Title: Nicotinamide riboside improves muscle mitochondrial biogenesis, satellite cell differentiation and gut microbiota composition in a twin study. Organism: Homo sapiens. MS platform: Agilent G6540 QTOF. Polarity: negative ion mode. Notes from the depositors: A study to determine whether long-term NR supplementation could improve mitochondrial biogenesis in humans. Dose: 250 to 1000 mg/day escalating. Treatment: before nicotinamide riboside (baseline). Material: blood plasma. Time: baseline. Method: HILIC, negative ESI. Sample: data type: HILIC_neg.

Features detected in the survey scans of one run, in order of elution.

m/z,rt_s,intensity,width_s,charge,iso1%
354.997,95,1.0e3,7,-,-
510.999,95,1.1e3,20,-,-
398.995,95,1.1e3,31,-,-
342.989,96,1.5e3,31,-,-
250.994,96,1.1e3,23,-,-
274.988,96,9.1e2,3,-,-
286.991,97,1.4e3,11,-,-
322.996,97,1.3e3,7,-,-
667.001,97,1.1e3,17,-,-
757.001,97,9.2e2,9,-,-
781.004,97,9.1e2,35,-,-
435.000,97,1.2e3,6,-,-
338.996,97,1.2e3,9,-,-
691.002,97,1.0e3,28,-,-
684.995,97,1.0e3,7,-,-
414.991,97,1.0e3,4,-,-
702.993,97,9.6e2,5,-,-
596.993,97,9.1e2,4,-,-
404.991,98,1.3e3,2,-,-
378.996,98,1.1e3,13,-,-
502.996,98,1.3e3,12,-,-
597.003,98,1.1e3,23,-,-
348.996,98,1.1e3,4,-,-
634.989,98,9.9e2,6,-,-
240.990,98,9.4e2,10,-,-
366.990,98,9.4e2,6,-,-
336.993,99,1.2e3,9,-,-
453.000,99,1.2e3,9,-,-
380.999,99,9.5e2,6,-,-
512.997,100,1.3e3,48,-,-
280.989,100,1.0e3,2,-,-
330.998,100,9.7e2,6,-,-
430.988,100,9.5e2,7,-,-
262.994,100,9.5e2,8,-,-
552.997,101,1.2e3,34,-,-
813.004,101,1.2e3,43,-,-
506.991,101,1.2e3,4,-,-
626.997,101,1.0e3,20,-,-
434.996,101,1.3e3,23,-,-
428.997,101,1.3e3,21,-,-
